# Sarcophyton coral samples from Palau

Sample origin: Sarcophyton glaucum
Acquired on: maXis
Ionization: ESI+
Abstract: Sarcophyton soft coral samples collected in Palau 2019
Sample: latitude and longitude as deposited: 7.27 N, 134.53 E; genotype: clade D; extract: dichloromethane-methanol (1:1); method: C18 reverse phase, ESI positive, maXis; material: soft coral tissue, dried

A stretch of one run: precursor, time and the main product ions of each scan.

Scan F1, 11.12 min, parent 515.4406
181.0629, int 30
195.0797, int 26
206.0638, int 21
207.0830, int 24
209.0611, int 27
223.0777, int 36
256.2459, int 136
283.2518, int 107
353.1802, int 20
512.4938, int 42
513.3433, int 19
513.4213, int 58
513.4906, int 64
515.4402, int 999

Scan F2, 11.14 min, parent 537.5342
281.2820, int 188
282.2664, int 999
283.2705, int 195
299.2929, int 170
300.2976, int 63
537.5347, int 36

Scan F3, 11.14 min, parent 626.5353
84.9944, int 138
99.0108, int 32
144.0761, int 43
153.0253, int 31
195.1517, int 29
219.0429, int 64
297.1918, int 41
311.2090, int 88
559.5223, int 35
623.0325, int 57
623.4908, int 51
624.0296, int 44
624.5191, int 327
626.5349, int 999

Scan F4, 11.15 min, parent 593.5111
182.0592, int 19
195.0804, int 22
307.1431, int 18
309.3192, int 64
310.2986, int 175
311.3038, int 40
327.3259, int 46
337.2613, int 473
338.2644, int 107
339.2706, int 23
590.4534, int 34
591.3725, int 22
591.4457, int 29
593.5105, int 999

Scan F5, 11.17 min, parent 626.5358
84.9946, int 146
99.0118, int 31
144.0752, int 46
189.1434, int 25
191.1620, int 29
209.1701, int 23
239.2211, int 28
297.1907, int 41
311.2107, int 102
312.2189, int 26
623.0319, int 43
623.4966, int 25
624.5208, int 336
626.5349, int 999

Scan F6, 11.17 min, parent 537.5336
123.0141, int 21
124.0588, int 21
181.0619, int 31
281.2815, int 199
282.2657, int 999
283.2697, int 172
299.2932, int 236
300.2982, int 72
535.3220, int 31

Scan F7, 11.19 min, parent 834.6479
831.6215, int 6
834.6476, int 999

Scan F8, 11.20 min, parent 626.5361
84.9950, int 154
95.0531, int 29
99.0131, int 55
109.0711, int 36
144.0759, int 29
209.1707, int 34
239.2216, int 40
297.1937, int 54
311.2103, int 96
312.2107, int 35
370.2834, int 28
623.0299, int 33
624.5200, int 340
626.5363, int 999

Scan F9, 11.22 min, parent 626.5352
84.9939, int 169
99.0131, int 41
144.0784, int 36
209.1711, int 25
257.2347, int 26
297.1927, int 27
311.2124, int 126
312.2126, int 27
565.4625, int 38
566.4669, int 25
623.0291, int 67
623.5062, int 29
624.5212, int 298
626.5369, int 999

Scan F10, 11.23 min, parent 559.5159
107.0540, int 15
119.0562, int 17
123.0897, int 14
173.1095, int 14
181.0630, int 17
199.1277, int 14
275.1856, int 14
295.1382, int 21
302.2673, int 19
307.1908, int 17
499.2417, int 14
539.4358, int 23
557.4531, int 107
559.5155, int 999

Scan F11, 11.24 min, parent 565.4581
119.0574, int 14
121.0713, int 13
123.0138, int 15
133.0738, int 13
147.0929, int 14
149.1091, int 24
159.0921, int 12
264.2559, int 12
282.2655, int 11
307.1932, int 13
309.2079, int 38
563.3766, int 10
563.4545, int 28
565.4578, int 999

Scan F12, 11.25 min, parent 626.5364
84.9950, int 164
99.0144, int 37
109.0714, int 30
144.0785, int 42
207.1563, int 24
209.1728, int 42
297.1946, int 30
311.2098, int 105
312.2133, int 25
565.4590, int 50
566.4576, int 36
623.0396, int 41
624.5208, int 276
626.5359, int 999

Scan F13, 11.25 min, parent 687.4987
237.0918, int 25
279.1072, int 904
280.1097, int 135
341.1649, int 19
626.5546, int 26
684.5544, int 39
685.2985, int 21
685.3515, int 43
685.4368, int 634
685.5327, int 35
685.5994, int 22
687.4988, int 999

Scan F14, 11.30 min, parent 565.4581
81.0356, int 13
107.0564, int 11
119.0562, int 8
133.0747, int 9
145.0774, int 9
159.0914, int 8
252.2518, int 30
264.2548, int 254
265.2593, int 44
282.2660, int 41
283.2702, int 11
309.2066, int 32
310.2115, int 9
565.4574, int 999

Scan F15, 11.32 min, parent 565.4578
107.0551, int 20
121.0741, int 13
135.0905, int 11
149.1075, int 18
252.2508, int 18
264.2540, int 212
265.2568, int 44
282.2638, int 34
283.2688, int 13
307.1931, int 27
309.2087, int 63
310.2098, int 15
563.4402, int 55
565.4574, int 999

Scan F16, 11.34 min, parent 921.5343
551.2653, int 110
552.2671, int 83
625.2204, int 999
626.2249, int 397
627.2202, int 356
628.2214, int 134
642.2241, int 163
643.2317, int 566
644.2337, int 320
645.2299, int 252
903.5212, int 127
904.5265, int 81
919.6875, int 240
921.5345, int 171

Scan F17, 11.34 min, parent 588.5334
105.0387, int 92
143.0638, int 104
159.0931, int 104
173.1115, int 102
219.0800, int 167
227.1655, int 109
237.0936, int 107
267.1072, int 113
331.2505, int 157
335.2805, int 82
543.4865, int 107
585.4948, int 838
586.4966, int 600
588.5385, int 999

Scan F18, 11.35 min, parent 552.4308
119.0583, int 95
121.0723, int 74
145.0749, int 62
147.0916, int 60
157.0776, int 85
171.0948, int 105
197.1135, int 73
205.1389, int 281
283.1951, int 61
336.2328, int 140
459.3570, int 141
472.3642, int 205
473.3709, int 87
550.6266, int 999

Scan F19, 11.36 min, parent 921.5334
551.2640, int 70
552.2661, int 68
625.2203, int 999
626.2235, int 398
627.2193, int 321
628.2225, int 96
639.2836, int 60
642.2237, int 88
643.2316, int 388
644.2330, int 170
645.2310, int 152
903.5234, int 125
919.6951, int 102
921.5314, int 104

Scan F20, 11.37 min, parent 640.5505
84.9948, int 152
112.0456, int 74
123.0158, int 35
151.1230, int 53
195.1558, int 42
267.2567, int 76
283.2470, int 45
295.1783, int 39
297.1932, int 137
311.2838, int 73
355.2179, int 45
637.3862, int 27
638.5330, int 345
640.5510, int 999

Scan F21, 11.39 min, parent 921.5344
551.2623, int 429
552.2679, int 382
621.2712, int 196
625.2202, int 999
626.2241, int 384
627.2167, int 396
639.2816, int 370
640.2836, int 172
643.2314, int 373
644.2374, int 190
645.2281, int 212
917.5839, int 175
918.5886, int 315
919.5897, int 203

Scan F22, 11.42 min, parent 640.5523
84.9948, int 195
112.0460, int 91
144.0774, int 41
195.1531, int 44
267.2552, int 44
283.2478, int 91
297.1920, int 170
298.1987, int 49
311.2869, int 71
323.1395, int 29
355.2194, int 47
637.5294, int 81
638.5340, int 356
640.5494, int 999

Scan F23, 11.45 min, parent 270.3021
69.0334, int 29
83.0533, int 26
100.0802, int 19
102.0980, int 20
128.1106, int 18
158.1699, int 37
181.0637, int 29
186.2015, int 310
187.2034, int 24
226.2343, int 85
227.2425, int 20
230.1230, int 23
268.2482, int 34
270.3008, int 999

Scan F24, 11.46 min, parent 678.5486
165.0683, int 35
331.2510, int 29
358.2985, int 154
359.3012, int 50
422.3003, int 420
423.3032, int 121
424.3020, int 34
541.4595, int 78
614.5490, int 230
615.5536, int 81
616.5588, int 24
675.5147, int 31
676.5373, int 57
678.5473, int 999

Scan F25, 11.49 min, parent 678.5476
165.0684, int 16
358.2997, int 188
359.3046, int 56
360.3123, int 27
422.3009, int 540
423.3036, int 133
424.3009, int 41
541.4559, int 21
614.5479, int 280
615.5502, int 108
616.5540, int 21
675.5216, int 28
676.5418, int 35
678.5477, int 999

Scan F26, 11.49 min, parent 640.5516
84.9941, int 168
112.0465, int 87
144.0784, int 81
151.1252, int 43
177.1429, int 74
195.1541, int 72
283.2498, int 101
285.2650, int 50
297.1950, int 148
298.1944, int 59
311.2820, int 102
637.5340, int 40
638.5382, int 431
640.5512, int 999

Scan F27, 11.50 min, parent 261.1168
137.0383, int 54
149.0349, int 60
173.1065, int 55
202.8510, int 55
261.1156, int 999

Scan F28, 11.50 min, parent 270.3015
102.0967, int 17
114.0996, int 22
186.2004, int 386
187.2036, int 54
226.2336, int 107
227.2386, int 31
230.1372, int 18
254.2300, int 31
270.3019, int 999

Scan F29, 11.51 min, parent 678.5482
136.0471, int 15
165.0677, int 12
358.3002, int 173
359.3028, int 42
360.3151, int 25
422.3004, int 446
423.3035, int 120
424.3024, int 29
614.5478, int 247
615.5496, int 110
616.5538, int 21
675.5228, int 40
676.5260, int 21
678.5477, int 999

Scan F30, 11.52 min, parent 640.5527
84.9946, int 175
112.0468, int 44
144.0767, int 47
193.1365, int 32
195.1545, int 59
234.0972, int 44
283.2526, int 118
285.2678, int 36
295.1795, int 39
297.1939, int 199
311.2847, int 72
637.5190, int 67
638.5372, int 316
640.5535, int 999
